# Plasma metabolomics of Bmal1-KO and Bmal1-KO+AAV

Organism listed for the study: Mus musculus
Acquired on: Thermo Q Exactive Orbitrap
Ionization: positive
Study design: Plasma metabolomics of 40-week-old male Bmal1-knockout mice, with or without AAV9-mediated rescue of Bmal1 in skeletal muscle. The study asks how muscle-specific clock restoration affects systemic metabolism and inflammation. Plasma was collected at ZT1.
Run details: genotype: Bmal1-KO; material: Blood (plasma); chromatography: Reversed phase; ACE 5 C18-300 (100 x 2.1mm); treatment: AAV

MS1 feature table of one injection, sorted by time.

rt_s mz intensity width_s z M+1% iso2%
105 138.055 3.8e5 4 - - -
105 282.048 1.9e5 5 - - -
105 226.068 1.5e5 5 - - -
105 186.076 1.4e5 4 - - -
105 148.060 4.6e5 4 - - -
105 136.037 2.5e5 4 - - -
105 198.087 2.1e5 3 - - -
105 102.055 2.5e5 4 - - -
106 348.069 5.2e5 3 1 13 -
106 128.951 3.4e5 54 - - -
106 184.985 3.0e5 54 - - -
106 162.967 1.8e5 61 - - -
107 131.034 4.8e5 4 1 7 -
107 182.985 4.9e5 55 - - -
107 312.110 4.0e5 4 1 12 -
108 226.081 1.5e5 3 - - -
109 261.071 2.4e5 6 1 10 -
109 162.058 2.3e5 3 - - -
109 213.123 8.0e5 3 1 10 -
109 155.031 4.4e5 3 1 6 -
110 176.164 2.3e5 3 - - -
110 90.055 9.3e5 4 1 3 -
110 100.040 4.6e5 4 1 6 -
110 210.087 3.4e5 3 - - -
111 117.026 1.4e5 3 - - -
111 151.047 6.6e5 3 1 4 -
111 158.117 6.6e5 5 1 7 -
111 129.066 5.2e5 4 1 6 -
111 174.123 2.3e5 3 - - -
111 130.017 1.5e5 46 - - -
112 258.144 3.7e5 4 1 14 -
112 215.066 2.7e5 4 1 9 -
112 274.139 2.1e5 6 1 11 -
113 233.076 1.3e5 5 - - -
113 184.058 2.3e5 4 - - -
114 120.066 2.5e5 4 - - -
114 105.055 2.0e5 3 - - -
114 172.040 8.7e5 4 1 6 5
114 162.076 6.0e5 4 - - -
114 86.060 1.7e5 6 - - -
114 195.115 1.4e5 4 - - -
114 257.146 1.7e5 9 - - -
114 156.042 5.5e5 10 - - -
116 120.024 3.8e5 52 - - -
116 148.096 2.8e5 4 - - -
117 247.057 1.7e5 3 - - -
117 153.546 1.7e5 3 2 21 -
117 190.143 1.6e5 3 - - -
117 109.029 1.5e5 4 - - -
117 145.049 4.4e5 5 1 8 -
117 229.974 1.3e5 3 - - -
118 210.076 6.3e5 3 1 10 -
118 84.045 5.8e5 4 - - -
118 439.178 1.5e5 2 1 21 -
118 338.143 1.4e5 2 - - -
118 122.060 1.4e5 4 - - -
118 226.128 4.6e5 3 1 11 -
118 259.092 4.5e5 3 1 11 -
118 155.045 4.0e5 3 - - -
118 298.077 3.1e5 3 1 14 -
118 163.060 1.8e5 6 - - -
118 110.060 1.4e5 3 - - -
119 377.129 2.3e5 3 1 21 -
119 132.054 1.6e5 3 - - -
119 161.044 1.2e5 49 - - -
119 125.986 6.2e5 47 - - -
119 242.113 4.6e5 3 - - -
119 268.959 1.8e5 4 - - -
119 183.101 1.5e5 66 - - -
119 270.998 2.4e5 4 - - -
119 359.045 1.8e5 3 - - -
119 207.012 2.4e5 3 - - -
119 267.951 1.8e5 4 - - -
119 141.040 1.7e5 3 - - -
119 312.110 1.4e5 5 - - -
119 353.058 1.3e5 3 - - -
119 397.043 1.3e5 3 - - -
119 315.079 3.9e5 5 1 12 -
119 252.987 2.5e5 4 - - -
119 390.981 1.8e5 3 - - -
120 375.010 1.7e5 3 - - -
120 375.039 1.3e5 3 - - -
120 139.075 2.0e5 6 - - -
120 286.077 1.4e5 2 - - -
120 200.139 7.5e5 3 1 9 -
120 158.003 3.6e5 53 - - -
120 163.111 3.5e5 286 - - -
120 290.134 2.9e5 4 1 16 -
120 157.083 2.0e5 45 - - -
121 100.040 5.3e5 3 - - -
121 72.045 1.2e5 3 - - -
121 225.048 5.1e5 9 - - -
121 157.060 2.9e5 11 - - -
121 233.076 2.7e5 5 1 9 -
122 203.066 9.5e5 12 1 8 -
123 175.023 3.4e5 4 - - -
123 210.060 3.0e5 4 - - -
123 139.002 2.8e5 4 - - -
123 147.029 5.6e5 4 1 6 -
123 157.013 2.7e5 4 - - -
123 193.034 1.3e5 4 - - -
124 154.047 6.8e5 6 1 5 -
124 114.055 6.0e5 4 1 7 -
124 145.513 1.7e5 3 - - -
124 132.065 6.1e5 7 - - -
124 139.982 3.0e5 45 - - -
125 230.149 6.5e5 4 1 11 -
125 118.123 6.1e5 11 1 7 -
125 147.076 1.4e5 3 - - -
125 313.150 1.3e5 4 1 15 -
125 169.058 1.3e5 3 - - -
125 175.003 8.8e5 3 1 4 4
125 253.042 1.4e5 4 - - -
126 79.018 1.0e6 48 - - -
126 90.526 1.0e6 51 - - -
126 88.024 8.8e5 44 - - -
126 135.011 6.0e5 3 1 4 4
126 153.021 2.0e5 3 - - -
126 190.118 1.7e5 4 - - -
126 213.050 1.4e5 4 - - -
126 175.107 1.3e5 4 - - -
126 231.061 5.1e5 5 1 9 -
127 153.063 2.1e5 4 - - -
127 151.035 1.3e5 43 - - -
128 97.008 1.7e5 44 - - -
128 186.956 2.5e5 44 - - -
128 161.969 2.4e5 53 - - -
128 125.002 1.8e5 42 - - -
128 148.018 1.6e5 45 - - -
128 189.122 1.5e5 4 - - -
128 189.087 3.8e5 5 1 8 -
129 178.016 5.5e5 5 1 5 -
129 308.103 1.3e5 4 - - -
129 231.097 3.6e5 4 1 10 -
129 83.022 2.2e5 17 - - -
129 247.139 1.4e5 3 - - -
130 211.068 1.4e5 5 - - -
130 128.019 1.1e6 48 - - -
130 155.081 5.4e5 3 1 6 -
130 128.071 1.7e5 4 - - -
130 109.521 1.5e5 4 - - -
130 257.146 1.3e5 7 - - -
130 197.984 1.4e5 4 - - -
131 103.039 5.9e5 6 1 4 -
131 125.021 5.6e5 4 - - -
132 84.960 2.9e5 45 - - -
132 176.972 2.8e5 42 - - -
132 166.086 2.4e5 3 1 11 -
132 105.003 1.9e5 16 - - -
133 286.139 2.0e5 3 1 16 -
133 148.977 5.3e5 42 - - -
133 143.997 3.0e5 42 - - -
133 196.060 1.8e5 3 - - -
133 210.087 1.5e5 3 - - -
133 102.970 2.1e5 43 - - -
134 200.972 1.8e5 55 - - -
134 164.526 1.2e5 3 - - -
134 217.082 1.4e5 5 - - -
134 253.042 4.9e5 5 - - -
134 167.074 2.6e5 4 - - -
135 189.055 2.3e5 4 - - -
136 189.006 3.2e5 6 1 8 -
136 193.028 3.4e5 6 - - -
136 191.040 2.8e5 5 - - -
136 244.997 2.0e5 6 - - -
137 221.982 3.7e5 5 - - -
137 110.528 2.9e5 4 - - -
137 365.142 2.6e5 3 1 18 -
137 113.031 1.8e5 6 - - -
137 248.063 2.4e5 4 - - -
137 264.037 1.5e5 4 - - -
137 144.541 1.3e5 4 - - -
137 226.082 7.5e5 3 - - -
137 99.021 3.0e5 4 - - -
137 217.987 2.8e5 4 - - -
137 143.001 2.6e5 4 - - -
137 249.081 2.1e5 3 - - -
137 277.076 1.9e5 3 1 22 -
137 161.012 1.7e5 4 - - -
137 265.059 1.3e5 3 - - -
138 263.020 1.1e6 3 1 10 14
138 204.979 1.0e6 6 1 7 15
138 247.048 5.2e5 4 1 11 -
138 167.046 3.4e5 3 2 16 -
138 253.065 2.3e5 3 - - -
138 293.053 2.1e5 4 - - -
138 164.992 1.4e5 4 - - -
138 124.530 1.3e5 4 - - -
138 351.095 7.4e5 3 1 14 -
138 335.118 6.0e5 3 1 26 -
138 366.060 6.0e5 3 - - -
138 337.105 4.2e5 3 1 14 -
138 367.067 4.0e5 3 1 16 44
138 275.047 3.6e5 4 1 11 -
138 125.045 2.4e5 4 - - -
138 122.081 1.5e5 3 - - -
138 187.045 1.3e5 3 - - -
138 133.535 3.8e5 3 - - -
138 218.995 3.1e5 3 - - -
138 357.065 1.9e5 3 - - -
138 165.033 1.4e5 5 - - -
138 203.022 1.2e5 3 - - -
138 101.523 1.5e5 4 - - -
139 134.027 3.0e5 3 - - -
139 186.112 1.5e5 3 - - -
139 90.015 1.3e5 3 - - -
139 221.023 1.3e5 5 - - -
139 173.029 4.1e5 6 1 15 -
139 314.122 3.0e5 3 - - -
139 257.146 2.5e5 10 - - -
139 182.030 2.2e5 3 - - -
139 203.971 3.7e5 6 - - -
139 302.094 1.2e5 2 - - -
140 70.013 2.9e5 2 - - -
140 329.141 1.9e5 2 - - -
140 219.133 4.4e5 3 - - -
140 72.081 1.4e5 4 - - -
140 137.132 5.3e5 296 - - -
140 357.139 3.2e5 4 - - -
140 170.058 2.1e5 3 - - -
140 81.521 1.6e5 3 - - -
140 159.065 1.4e5 86 - - -
140 432.235 1.3e5 2 - - -
141 75.032 1.8e5 3 - - -
141 135.080 1.6e5 95 - - -
141 216.054 1.2e5 3 - - -
141 87.094 3.3e5 4 - - -
141 263.196 2.4e5 3 - - -
141 70.013 2.8e5 3 - - -
141 285.178 2.2e5 3 - - -
142 478.172 1.7e5 3 - - -
142 95.086 1.5e5 2 - - -
142 88.103 1.4e5 2 - - -
142 266.053 7.7e5 5 - - -
142 477.170 7.2e5 4 - - -
142 218.112 2.8e5 4 - - -
142 83.061 2.6e5 10 - - -
142 139.963 1.6e5 9 - - -
142 143.034 1.2e5 15 - - -
142 230.149 5.9e5 7 1 16 -
142 228.097 4.7e5 5 - - -
143 183.101 1.3e5 16 - - -
143 367.157 7.2e5 5 1 16 -
143 201.086 2.1e5 4 - - -
143 85.065 1.9e5 85 - - -
143 87.081 1.5e5 17 - - -
143 240.095 1.5e5 4 - - -
143 148.039 1.3e5 17 - - -
143 190.070 4.8e5 4 - - -
143 212.052 1.9e5 5 - - -
143 172.060 1.3e5 2 - - -
144 116.071 7.7e5 4 - - -
144 85.029 2.6e5 17 - - -
144 138.053 1.3e5 3 - - -
144 144.956 1.7e5 16 - - -
144 190.118 4.3e5 4 - - -
145 114.055 2.6e5 4 - - -
145 90.055 6.1e5 4 - - -
145 176.029 1.7e5 4 - - -
145 171.062 1.2e5 3 - - -
145 132.066 1.0e6 4 - - -
145 166.017 1.3e5 3 - - -
145 230.124 1.2e5 3 - - -
146 149.018 4.1e5 3 - - -
146 189.006 3.7e5 4 - - -
146 145.041 2.6e5 3 - - -
146 99.034 1.4e5 3 - - -
146 221.092 1.4e5 4 - - -
146 143.001 1.2e5 3 - - -
146 135.536 1.4e5 3 - - -
146 153.049 1.3e5 3 - - -
146 104.042 4.8e5 3 - - -
146 313.150 1.2e5 4 - - -
146 113.031 2.9e5 4 - - -
147 160.038 1.8e5 3 - - -
147 131.018 2.3e5 5 - - -
147 202.118 1.3e5 6 - - -
147 167.028 1.3e5 3 - - -
147 273.107 2.3e5 4 - - -
148 138.007 4.7e5 3 - - -
148 174.991 2.9e5 4 - - -
148 120.020 2.1e5 4 - - -
148 207.966 1.6e5 4 - - -
148 275.006 6.2e5 3 1 10 -
148 290.979 2.5e5 3 1 13 18
148 259.029 2.3e5 3 1 20 -
148 156.980 1.7e5 4 - - -
148 407.997 1.7e5 3 1 24 -
148 147.012 7.1e5 3 - - -
148 73.029 4.9e5 4 - - -
148 213.979 2.9e5 4 - - -
148 218.958 2.0e5 4 - - -
148 393.033 2.0e5 3 - - -
148 279.029 1.9e5 3 - - -
148 235.961 1.8e5 4 - - -
148 223.020 1.6e5 4 - - -
148 307.981 1.5e5 3 - - -
148 187.008 1.5e5 4 - - -
148 162.997 6.0e5 5 1 6 -
148 108.513 4.5e5 4 - - -
148 207.007 2.1e5 4 - - -
148 205.045 1.8e5 4 - - -
148 179.013 1.4e5 4 - - -
149 117.518 6.1e5 4 - - -
150 140.023 7.6e5 3 - - -
150 277.000 2.4e5 5 1 12 21
150 245.050 1.8e5 5 1 22 -
150 261.028 4.1e5 6 1 8 -
150 183.041 1.9e5 3 - - -
151 128.040 1.3e5 4 - - -
151 191.040 2.5e5 5 1 15 -
151 88.048 1.7e5 4 - - -
151 176.051 4.7e5 3 2 15 -
151 233.059 2.9e5 3 1 10 -
151 173.029 2.6e5 5 - - -
151 193.028 2.6e5 4 - - -
151 247.048 2.5e5 3 - - -
151 263.021 2.4e5 3 - - -
151 124.028 1.7e5 3 - - -
151 183.051 1.5e5 4 - - -
151 133.033 1.0e6 3 - - -
151 149.018 7.2e5 3 1 4 -
151 204.979 6.5e5 4 1 7 11
151 262.013 3.3e5 3 - - -
151 203.971 2.1e5 5 - - -
151 101.523 1.5e5 4 - - -
152 110.528 5.6e5 4 - - -
152 122.036 2.2e5 5 - - -
152 83.022 1.8e5 13 - - -
152 221.981 2.4e5 5 - - -
152 244.997 1.4e5 4 - - -
152 288.155 4.6e5 4 1 14 -
153 171.062 1.3e5 4 - - -
153 165.035 2.2e5 5 - - -
153 97.008 1.5e5 15 - - -
153 105.004 1.7e5 16 - - -
154 125.002 1.6e5 15 - - -
154 86.060 2.0e5 7 - - -
155 88.024 7.8e5 9 - - -
155 126.055 2.6e5 3 - - -
155 146.117 2.5e5 3 - - -
155 176.972 2.7e5 7 - - -
155 129.066 2.4e5 4 - - -
155 147.076 2.0e5 4 - - -
155 185.055 2.4e5 4 - - -
155 130.017 1.4e5 14 - - -
155 135.945 2.4e5 7 - - -
155 200.972 1.8e5 16 - - -
155 121.101 1.4e5 15 - - -
155 162.967 1.4e5 16 - - -
156 204.097 7.7e5 4 1 8 -
156 373.134 6.3e5 3 1 16 -
156 206.044 3.9e5 3 2 18 -
156 207.037 2.6e5 3 1 11 -
156 243.028 1.7e5 4 - - -
156 157.083 1.6e5 13 - - -
156 411.081 1.4e5 4 - - -
156 135.101 1.3e5 15 - - -
156 113.071 7.3e5 4 1 12 -
156 99.531 5.3e5 7 - - -
156 285.987 1.5e5 4 - - -
156 141.066 9.9e5 5 - - -
156 395.116 8.6e5 3 1 18 -
156 142.531 5.4e5 4 - - -
156 131.023 3.7e5 3 - - -
156 95.153 2.6e5 1 - - -
156 299.076 1.3e5 2 - - -
156 131.082 6.7e5 4 - - -
156 203.138 3.4e5 4 - - -
156 189.075 2.1e5 4 - - -
156 122.019 1.6e5 6 - - -
156 232.128 1.5e5 3 - - -
156 129.020 1.3e5 10 - - -
157 170.064 1.9e5 4 - - -
157 91.113 9.1e5 1 - - -
157 328.228 2.7e5 2 - - -
157 417.098 2.2e5 3 - - -
157 225.026 7.7e5 4 - - -
157 95.153 5.5e5 1 - - -
157 140.151 3.9e5 3 - - -
157 319.169 3.3e5 2 - - -
157 299.193 2.1e5 2 - - -
157 143.161 2.0e5 2 - - -
157 182.115 8.6e5 4 1 9 -
157 164.146 4.4e5 2 - - -
158 439.079 3.4e5 2 - - -
158 198.089 2.0e5 3 - - -
158 161.136 2.4e5 4 - - -
158 231.034 1.9e5 5 - - -
158 142.531 1.8e5 1 - - -
158 87.094 4.1e5 5 - - -
158 263.195 3.8e5 4 - - -
158 75.031 3.4e5 2 - - -
158 127.076 1.5e5 1 - - -
159 155.087 8.3e5 5 - - -
159 135.109 1.6e5 2 - - -
159 160.104 3.1e5 5 - - -
159 111.117 3.1e5 321 - - -
159 159.138 2.3e5 285 - - -
159 117.091 2.6e5 284 - - -
